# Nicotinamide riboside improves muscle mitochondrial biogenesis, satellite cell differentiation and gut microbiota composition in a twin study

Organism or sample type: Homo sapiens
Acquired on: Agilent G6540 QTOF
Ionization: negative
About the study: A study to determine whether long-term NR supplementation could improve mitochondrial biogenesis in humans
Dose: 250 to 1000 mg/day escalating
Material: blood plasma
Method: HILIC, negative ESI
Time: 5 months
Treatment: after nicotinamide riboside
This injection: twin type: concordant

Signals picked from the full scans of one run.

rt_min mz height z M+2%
6.75 356.996 1.1e3 - -
6.75 520.993 9.6e2 - -
6.75 316.989 8.9e2 - -
6.76 508.995 9.8e2 - -
6.76 458.987 8.3e2 - -
6.76 827.000 8.1e2 - -
6.77 294.985 1.0e3 - -
6.77 228.994 9.2e2 - -
6.77 576.996 8.6e2 - -
6.79 268.987 1.1e3 - -
6.79 244.986 1.0e3 - -
6.79 697.003 8.9e2 - -
6.79 482.998 8.4e2 - -
6.80 502.994 1.1e3 - -
6.80 436.992 1.0e3 - -
6.80 664.995 8.9e2 - -
6.81 396.992 1.0e3 - -
6.81 472.999 9.9e2 - -
6.81 497.001 8.6e2 - -
6.82 1033.990 1.1e3 - -
6.82 480.995 1.0e3 - -
6.82 521.000 9.4e2 - -
6.83 350.993 9.3e2 - -
6.83 488.992 8.0e2 - -
6.84 507.001 8.2e2 - -
6.84 134.865 8.1e2 - -
6.85 402.996 9.6e2 - -
6.85 587.001 8.7e2 - -
6.85 322.992 8.6e2 - -
6.86 468.996 1.2e3 - -
6.86 527.002 8.3e2 - -
6.87 318.987 1.2e3 - -
6.87 484.999 8.9e2 - -
6.87 811.004 8.7e2 - -
6.87 474.994 8.5e2 - -
6.88 358.995 1.2e3 - -
6.88 246.990 9.9e2 - -
6.88 386.993 9.3e2 - -
6.88 366.989 8.2e2 - -
6.88 549.003 8.1e2 - -
6.89 422.992 1.0e3 - -
6.89 256.986 8.2e2 - -
6.90 404.993 8.8e2 - -
6.91 494.995 9.7e2 - -
6.91 384.994 9.5e2 - -
6.91 604.998 9.1e2 - -
6.91 412.993 8.1e2 - -
6.91 489.002 8.1e2 - -
6.92 376.991 1.1e3 - -
6.92 534.994 8.6e2 - -
6.92 394.990 8.3e2 - -
6.92 522.993 8.2e2 - -
6.92 400.994 8.2e2 - -
6.92 544.990 8.1e2 - -
6.92 462.998 8.0e2 - -
6.93 440.995 1.1e3 - -
6.93 619.001 8.6e2 - -
6.93 648.998 8.5e2 - -
6.93 430.996 8.5e2 - -
6.93 436.996 8.3e2 - -
6.94 356.995 1.2e3 - -
6.94 390.996 1.1e3 - -
6.94 331.114 1.0e3 - -
6.94 456.993 9.0e2 - -
6.94 268.056 8.3e2 - -
6.94 332.998 8.2e2 - -
6.95 350.993 9.9e2 - -
6.95 667.000 9.7e2 - -
6.95 406.996 9.2e2 - -
6.95 562.996 8.7e2 - -
6.95 449.003 8.4e2 - -
6.96 344.990 9.2e2 - -
6.96 552.995 8.9e2 - -
6.96 334.993 8.3e2 - -
6.98 471.001 9.1e2 - -
6.98 518.997 8.2e2 - -
6.99 226.994 9.9e2 - -
6.99 306.998 9.9e2 - -
6.99 640.998 8.2e2 - -
7.00 318.990 1.1e3 - -
7.00 418.994 8.7e2 - -
7.01 308.998 1.1e3 - -
7.01 420.994 9.8e2 - -
7.01 533.000 8.7e2 - -
7.01 454.999 8.1e2 - -
7.02 652.997 8.8e2 - -
7.03 336.989 9.9e2 - -
7.03 504.998 8.9e2 - -
7.03 460.994 8.3e2 - -
7.04 486.999 1.0e3 - -
7.04 370.995 8.9e2 - -
7.04 350.989 8.3e2 - -
7.05 382.995 8.8e2 - -
7.05 299.000 8.6e2 - -
7.05 418.989 8.1e2 - -
7.05 620.999 8.1e2 - -
7.06 322.996 1.1e3 - -
7.06 276.996 1.0e3 - -
7.06 244.990 9.1e2 - -
7.06 605.001 9.1e2 - -
7.07 564.996 1.0e3 - -
7.07 458.993 1.0e3 - -
7.07 556.995 9.0e2 - -
7.07 392.991 8.9e2 - -
7.07 679.001 8.4e2 - -
7.07 476.993 8.2e2 - -
7.07 667.005 8.1e2 - -
7.08 306.994 8.5e2 - -
7.08 436.992 8.4e2 - -
7.08 180.989 8.2e2 - -
7.08 769.009 8.1e2 - -
7.09 434.995 1.0e3 - -
7.09 294.987 9.9e2 - -
7.09 502.995 9.4e2 - -
7.09 426.991 9.0e2 - -
7.09 523.000 8.9e2 - -
7.09 657.002 8.7e2 - -
7.09 416.997 8.4e2 - -
7.10 376.992 1.0e3 - -
7.10 240.991 8.5e2 - -
7.13 803.006 8.1e2 - -
7.14 454.997 9.5e2 - -
7.14 424.993 8.3e2 - -
7.14 372.993 8.2e2 - -
7.14 580.995 8.1e2 - -
7.15 423.000 1.2e3 - -
7.15 569.003 8.2e2 - -
7.16 350.993 1.1e3 - -
7.16 224.996 8.9e2 - -
7.18 344.991 9.5e2 - -
7.18 638.996 8.5e2 - -
7.19 334.994 9.4e2 - -
7.19 390.993 8.3e2 - -
7.19 438.995 8.2e2 - -
7.19 735.006 8.1e2 - -
7.20 514.998 9.3e2 - -
7.20 681.000 9.1e2 - -
7.21 400.988 9.4e2 - -
7.22 380.998 8.4e2 - -
7.23 490.997 1.1e3 - -
7.23 489.002 9.3e2 - -
7.25 400.995 8.2e2 - -
7.25 634.994 8.2e2 - -
7.25 555.004 8.2e2 - -
7.26 390.997 1.0e3 - -
7.26 333.000 9.1e2 - -
7.28 302.993 8.3e2 - -
7.29 456.994 1.0e3 - -
7.29 416.999 9.6e2 - -
7.29 344.990 8.2e2 - -
7.30 432.997 1.0e3 - -
7.30 276.996 1.0e3 - -
7.30 464.998 9.4e2 - -
7.30 322.994 9.0e2 - -
7.30 338.994 8.7e2 - -
7.30 581.005 8.0e2 - -
7.31 779.007 9.1e2 - -
7.31 418.996 8.7e2 - -
7.31 426.988 8.6e2 - -
7.31 614.997 8.0e2 - -
7.32 468.999 8.8e2 - -
7.33 600.996 9.0e2 - -
7.33 498.998 8.2e2 - -
7.34 484.997 8.7e2 - -
7.34 262.992 8.1e2 - -
7.35 344.996 9.6e2 - -
7.35 302.987 8.5e2 - -
7.36 402.999 9.9e2 - -
7.36 608.996 8.3e2 - -
7.36 482.996 8.3e2 - -
7.37 344.986 1.0e3 - -
7.38 186.104 8.5e2 - -
7.39 584.998 9.2e2 - -
7.40 341.001 8.2e2 - -
7.41 418.991 1.0e3 - -
7.41 376.991 9.9e2 - -
7.41 442.991 9.0e2 - -
7.42 555.003 1.0e3 - -
7.42 540.993 9.0e2 - -
7.43 276.993 1.1e3 - -
7.43 314.990 8.1e2 - -
7.44 613.001 9.5e2 - -
7.44 346.995 8.6e2 - -
7.46 268.987 1.2e3 - -
7.46 389.002 8.8e2 - -
7.47 604.994 9.8e2 - -
7.47 302.988 8.8e2 - -
7.47 388.995 8.7e2 - -
7.47 180.989 8.6e2 - -
7.47 577.001 8.2e2 - -
7.48 536.997 1.0e3 - -
7.48 549.001 8.7e2 - -
7.48 336.993 8.2e2 - -
7.49 432.998 8.9e2 - -
7.50 326.991 1.2e3 - -
7.50 366.993 9.1e2 - -
7.50 368.987 8.7e2 - -
7.51 356.995 1.2e3 - -
7.51 440.998 9.7e2 - -
7.51 354.996 8.3e2 - -
7.51 448.998 8.2e2 - -
7.53 168.990 8.8e2 - -
7.53 456.994 8.8e2 - -
7.54 582.994 8.8e2 - -
7.55 160.842 1.1e3 - -
7.55 436.994 8.3e2 - -
7.56 336.991 8.8e2 - -
7.60 162.839 1.2e3 - -
7.61 218.989 1.1e3 - -
7.61 472.994 8.1e2 - -
7.62 396.994 9.1e2 - -
7.62 392.988 9.0e2 - -
7.62 482.997 9.0e2 - -
7.64 340.999 9.8e2 - -
7.64 502.997 8.2e2 - -
7.64 506.995 8.1e2 - -
7.65 350.992 1.0e3 - -
7.65 348.997 8.7e2 - -
7.65 318.989 8.4e2 - -
7.65 636.998 8.4e2 - -
7.66 226.995 1.2e3 - -
7.66 244.991 1.0e3 - -
7.66 394.990 8.5e2 - -
7.66 569.001 8.1e2 - -
7.67 504.992 8.3e2 - -
7.68 534.999 9.0e2 - -
7.68 332.999 8.8e2 - -
7.70 432.997 8.8e2 - -
7.71 408.993 9.3e2 - -
7.71 314.990 9.0e2 - -
7.73 388.996 9.3e2 - -
7.73 633.002 8.4e2 - -
7.74 322.995 1.0e3 - -
7.74 505.002 9.1e2 - -
7.75 306.999 8.9e2 - -
7.75 490.995 8.8e2 - -
7.75 544.998 8.5e2 - -
7.75 418.996 8.4e2 - -
7.76 533.001 1.0e3 - -
7.76 318.983 8.6e2 - -
7.76 503.001 8.4e2 - -
7.77 434.995 1.0e3 - -
7.77 638.993 9.3e2 - -
7.78 308.999 1.1e3 - -
7.78 522.999 9.9e2 - -
7.78 378.997 8.6e2 - -
7.78 453.000 8.5e2 - -
7.79 338.990 9.7e2 - -
7.80 324.992 1.1e3 - -
7.80 442.992 9.7e2 - -
7.80 552.996 8.2e2 - -
7.81 424.995 9.5e2 - -
7.81 394.995 8.8e2 - -
7.81 341.003 8.3e2 - -
7.81 468.998 8.1e2 - -
7.82 307.001 9.8e2 - -
7.82 451.000 9.2e2 - -
7.84 454.998 1.2e3 - -
7.84 603.002 8.8e2 - -
7.85 391.000 8.4e2 - -
7.85 400.990 8.1e2 - -
7.86 448.997 8.8e2 - -
7.86 406.989 8.3e2 - -
7.86 302.991 8.0e2 - -
7.90 400.996 9.0e2 - -
7.90 372.992 8.7e2 - -
7.91 336.991 9.3e2 - -
7.92 336.861 1.2e3 - -
7.93 616.991 8.0e2 - -
7.94 649.003 8.4e2 - -
7.94 420.992 8.0e2 - -
7.95 524.996 8.6e2 - -
7.95 450.994 8.4e2 - -
7.96 547.001 8.6e2 - -
7.96 468.992 8.6e2 - -
7.97 548.999 8.5e2 - -
7.97 432.996 8.1e2 - -
7.98 374.990 1.3e3 - -
7.98 314.988 1.1e3 - -
7.98 294.986 1.1e3 - -
7.98 324.992 8.8e2 - -
7.98 410.991 8.3e2 - -
7.99 423.000 9.5e2 - -
7.99 733.008 8.2e2 - -
8.00 518.995 9.6e2 - -
8.00 537.003 8.7e2 - -
8.01 268.986 1.2e3 - -
8.01 680.995 8.9e2 - -
8.01 777.005 8.8e2 - -
8.01 302.992 8.2e2 - -
8.02 341.002 1.0e3 - -
8.02 538.997 9.2e2 - -
8.02 384.993 8.9e2 - -
8.02 489.001 8.6e2 - -
8.02 522.994 8.5e2 - -
8.02 711.007 8.2e2 - -
8.04 316.994 9.9e2 - -
8.05 486.998 9.1e2 - -
8.05 514.997 8.9e2 - -
8.06 376.988 9.8e2 - -
8.06 505.000 9.6e2 - -
8.06 470.997 9.0e2 - -
8.08 510.999 9.4e2 - -
8.08 621.002 8.3e2 - -
8.11 538.829 9.4e2 - -
8.11 386.989 9.0e2 - -
8.14 134.865 1.0e3 - -
8.14 558.996 9.6e2 - -
8.15 473.000 8.1e2 - -
8.16 396.997 9.7e2 - -
8.16 406.995 9.6e2 - -
8.17 160.842 1.0e3 - -
8.17 400.988 9.3e2 - -
8.19 368.992 9.8e2 - -
8.19 350.993 9.2e2 - -
8.21 274.995 9.7e2 - -
8.21 296.997 8.0e2 - -
8.23 268.987 1.1e3 - -
8.23 586.997 1.0e3 - -
8.24 218.989 8.9e2 - -
8.24 307.001 8.3e2 - -
8.25 306.995 8.1e2 - -
8.27 259.000 8.9e2 - -
8.30 334.994 9.9e2 - -
8.30 622.995 8.2e2 - -
8.31 244.986 8.3e2 - -
8.32 294.985 9.8e2 - -
8.32 540.995 8.4e2 - -
8.32 472.999 8.2e2 - -
8.33 410.992 8.1e2 - -
8.34 256.987 1.1e3 - -
8.34 432.993 1.0e3 - -
8.34 324.992 9.7e2 - -
8.36 440.998 9.7e2 - -
8.36 517.004 8.2e2 - -
8.37 372.998 9.0e2 - -
8.39 318.986 9.2e2 - -
8.45 274.992 9.5e2 - -
8.45 512.997 8.1e2 - -
8.46 322.993 8.4e2 - -
8.46 514.998 8.4e2 - -
8.47 458.995 8.6e2 - -
8.48 244.988 1.2e3 - -
8.49 391.001 1.0e3 - -
8.51 615.003 9.4e2 - -
8.51 332.999 9.1e2 - -
8.51 522.996 8.9e2 - -
8.51 341.001 8.6e2 - -
8.52 1033.984 9.8e2 - -
8.53 226.993 1.0e3 - -
8.53 324.990 8.2e2 - -
8.53 572.995 8.0e2 - -
8.53 402.994 8.0e2 - -
8.54 907.012 8.3e2 - -
8.55 604.996 8.3e2 - -
8.55 294.987 8.2e2 - -
8.56 440.995 9.9e2 - -
8.56 384.993 8.5e2 - -
8.56 382.996 8.2e2 - -
8.57 218.989 9.0e2 - -
8.58 358.995 1.2e3 - -
8.58 306.998 9.4e2 - -
8.59 458.994 8.9e2 - -
8.60 356.994 9.8e2 - -
8.60 350.993 9.6e2 - -
8.60 386.993 9.0e2 - -
8.60 424.989 8.3e2 - -
8.63 144.992 1.2e3 - -
8.63 300.992 8.7e2 - -
8.64 432.996 8.2e2 - -
8.65 326.990 1.2e3 - -
8.65 408.993 1.1e3 - -
8.65 336.991 8.1e2 - -
8.66 400.993 9.5e2 - -
8.67 368.991 1.0e3 - -
8.67 586.999 8.4e2 - -
8.67 516.997 8.1e2 - -
8.69 488.995 9.2e2 - -
8.69 588.995 8.6e2 - -
8.69 534.998 8.5e2 - -
8.70 334.994 1.0e3 - -
8.70 418.996 8.7e2 - -
8.72 430.995 9.7e2 - -
8.74 436.998 1.1e3 - -
8.74 354.993 8.2e2 - -
8.75 356.992 8.3e2 - -
8.77 505.001 9.6e2 - -
8.78 226.993 9.6e2 - -
8.78 490.995 9.2e2 - -
8.79 350.991 1.1e3 - -
8.80 571.004 8.1e2 - -
8.81 294.988 9.1e2 - -
8.81 544.996 8.5e2 - -
8.81 307.000 8.4e2 - -
8.83 436.991 9.9e2 - -
8.83 384.995 8.4e2 - -
8.85 502.997 9.4e2 - -
8.85 292.987 8.7e2 - -
8.87 547.003 8.4e2 - -
8.87 603.002 8.1e2 - -
